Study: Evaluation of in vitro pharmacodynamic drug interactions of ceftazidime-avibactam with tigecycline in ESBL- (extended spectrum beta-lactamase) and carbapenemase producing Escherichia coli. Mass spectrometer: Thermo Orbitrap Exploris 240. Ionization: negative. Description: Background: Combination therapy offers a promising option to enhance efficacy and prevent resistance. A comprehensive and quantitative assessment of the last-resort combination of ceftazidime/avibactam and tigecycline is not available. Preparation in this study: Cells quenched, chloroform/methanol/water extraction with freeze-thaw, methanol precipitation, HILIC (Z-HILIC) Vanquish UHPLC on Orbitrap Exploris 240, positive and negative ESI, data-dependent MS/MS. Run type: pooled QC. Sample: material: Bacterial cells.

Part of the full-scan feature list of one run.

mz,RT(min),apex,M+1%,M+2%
173.021,1.78,8.4e4,-,-
155.874,1.79,4.6e5,-,-
157.873,1.79,1.4e5,-,-
315.095,1.79,1.1e5,-,-
157.871,1.79,8.1e4,-,-
181.018,1.81,1.1e5,-,-
141.017,1.82,1.2e6,-,-
233.105,1.82,2.6e5,13,-
253.217,1.84,1.1e6,-,-
136.863,1.85,4.3e5,-,-
61.018,1.86,2.2e6,-,-
132.868,1.86,1.6e6,-,-
271.166,1.86,1.7e5,21,-
166.051,1.86,1.6e5,-,-
267.092,1.87,1.2e5,-,-
255.990,1.87,9.3e4,-,-
512.208,1.87,8.9e4,-,-
100.934,1.87,7.9e4,-,-
263.044,1.87,7.7e4,-,-
235.974,1.87,7.4e4,-,-
167.837,1.88,6.4e5,-,-
269.249,1.88,1.1e5,-,-
65.015,1.89,8.3e5,-,-
109.041,1.89,4.0e5,-,-
203.035,1.89,3.4e5,12,-
91.030,1.89,3.0e5,-,-
107.036,1.89,2.3e5,-,-
132.057,1.89,2.2e5,-,-
124.052,1.89,2.0e5,-,-
130.041,1.89,1.9e5,-,-
690.507,1.89,1.7e5,-,-
187.098,1.89,1.5e5,12,-
92.025,1.89,1.5e5,-,-
118.041,1.89,1.4e5,-,-
157.052,1.89,1.4e5,-,-
120.057,1.89,1.3e5,-,-
171.068,1.89,1.3e5,-,-
82.030,1.89,1.1e5,-,-
133.052,1.89,1.1e5,-,-
163.063,1.89,1.0e5,-,-
148.052,1.89,9.9e4,-,-
147.068,1.89,9.8e4,-,-
186.079,1.89,9.6e4,-,-
277.156,1.89,8.6e4,-,-
123.057,1.89,8.4e4,-,-
203.940,1.89,8.4e4,-,-
122.036,1.89,8.4e4,-,-
97.041,1.89,7.3e4,-,-
214.145,1.92,1.3e5,-,-
169.834,1.93,6.9e5,-,-
254.221,1.94,1.9e5,-,-
86.000,1.94,9.2e4,-,-
210.932,1.94,7.7e4,-,-
286.912,1.94,7.4e4,-,-
342.240,1.95,7.6e5,17,-
378.217,1.95,4.5e5,20,32
167.837,1.96,7.2e5,-,-
136.863,1.97,3.7e5,-,-
405.236,1.97,3.7e5,20,-
208.935,1.97,2.0e5,-,-
376.165,1.98,3.2e5,19,30
180.924,1.98,2.1e5,-,-
147.012,1.98,1.0e5,-,-
182.922,1.98,9.0e4,-,-
169.000,1.98,7.4e4,-,-
61.018,1.99,2.2e6,-,-
329.153,1.99,1.6e5,21,-
111.020,2.02,4.2e5,-,-
232.925,2.03,1.0e5,-,-
194.856,2.04,7.5e4,-,-
73.030,2.06,1.1e6,-,-
65.015,2.06,3.9e5,-,-
171.832,2.06,2.6e5,-,-
690.507,2.06,1.1e5,-,-
277.156,2.06,8.3e4,-,-
61.018,2.07,2.0e6,-,-
293.055,2.07,9.9e4,-,-
173.829,2.07,9.5e4,-,-
320.074,2.08,9.5e4,-,-
124.992,2.09,1.0e6,-,-
61.018,2.10,2.2e6,-,-
136.863,2.12,3.0e5,-,-
143.072,2.12,1.9e5,-,-
61.018,2.15,2.2e6,-,-
480.203,2.15,4.7e5,20,-
466.187,2.15,4.2e5,23,-
209.969,2.15,4.0e5,-,-
96.960,2.15,2.0e5,-,-
354.204,2.15,1.8e5,21,-
272.972,2.15,1.2e5,-,-
417.200,2.16,2.0e5,-,-
419.175,2.16,7.7e4,-,-
390.181,2.17,1.6e5,21,35
497.168,2.17,1.2e5,25,-
141.017,2.18,1.3e6,-,-
136.863,2.18,2.9e5,-,-
165.023,2.19,1.5e5,-,-
248.080,2.20,2.0e5,-,-
60.018,2.20,1.1e5,-,-
141.017,2.22,1.2e6,-,-
